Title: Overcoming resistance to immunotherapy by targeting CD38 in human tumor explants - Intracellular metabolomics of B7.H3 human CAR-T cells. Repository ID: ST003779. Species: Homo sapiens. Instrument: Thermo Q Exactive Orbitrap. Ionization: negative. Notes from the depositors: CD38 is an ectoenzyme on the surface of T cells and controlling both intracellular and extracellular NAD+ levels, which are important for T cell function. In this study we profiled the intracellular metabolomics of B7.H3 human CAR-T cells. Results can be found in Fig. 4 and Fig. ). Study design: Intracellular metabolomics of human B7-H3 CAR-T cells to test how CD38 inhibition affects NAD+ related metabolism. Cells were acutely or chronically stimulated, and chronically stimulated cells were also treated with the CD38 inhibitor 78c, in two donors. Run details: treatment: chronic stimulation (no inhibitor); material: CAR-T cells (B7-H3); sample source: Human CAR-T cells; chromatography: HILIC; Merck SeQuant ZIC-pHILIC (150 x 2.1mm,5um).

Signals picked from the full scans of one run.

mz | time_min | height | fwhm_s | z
684.739 | 18.22 | 1.8e5 | 10 | -
770.707 | 18.22 | 1.6e5 | 6 | -
868.686 | 18.22 | 1.5e5 | 6 | -
472.807 | 18.24 | 1.1e6 | 13 | -
363.859 | 18.24 | 6.2e5 | 9 | 1
644.745 | 18.24 | 6.0e5 | 9 | 1
180.932 | 18.24 | 5.5e5 | 15 | -
636.758 | 18.24 | 4.7e5 | 7 | 1
856.675 | 18.24 | 4.4e5 | 8 | -
578.772 | 18.24 | 4.3e5 | 11 | -
689.741 | 18.24 | 4.3e5 | 6 | -
697.728 | 18.24 | 3.5e5 | 7 | -
872.650 | 18.24 | 2.8e5 | 8 | -
161.957 | 18.24 | 2.3e5 | 15 | -
664.740 | 18.24 | 2.1e5 | 7 | 1
611.759 | 18.24 | 2.0e5 | 8 | -
803.694 | 18.24 | 2.0e5 | 7 | -
831.674 | 18.24 | 1.6e5 | 5 | -
156.952 | 18.26 | 8.6e5 | 18 | -
538.778 | 18.26 | 8.1e5 | 12 | -
424.828 | 18.26 | 5.5e5 | 9 | 1
222.923 | 18.26 | 5.0e5 | 13 | -
591.762 | 18.26 | 2.3e5 | 7 | -
705.715 | 18.26 | 2.0e5 | 8 | 1
477.810 | 18.26 | 2.0e5 | 9 | -
391.842 | 18.26 | 2.0e5 | 9 | -
778.694 | 18.26 | 1.8e5 | 8 | -
516.797 | 18.26 | 1.7e5 | 14 | -
758.698 | 18.26 | 1.6e5 | 6 | 1
978.614 | 18.26 | 1.5e5 | 7 | -
474.805 | 18.26 | 1.4e5 | 15 | -
556.752 | 18.26 | 1.4e5 | 17 | -
371.846 | 18.28 | 3.1e5 | 12 | 1
766.685 | 18.28 | 2.7e5 | 8 | 1
652.732 | 18.28 | 2.3e5 | 8 | 1
672.727 | 18.28 | 2.2e5 | 7 | 1
485.797 | 18.28 | 2.1e5 | 8 | -
888.622 | 18.28 | 1.8e5 | 8 | 1
200.941 | 18.30 | 1.3e6 | 18 | 1
660.718 | 18.30 | 4.1e5 | 9 | 1
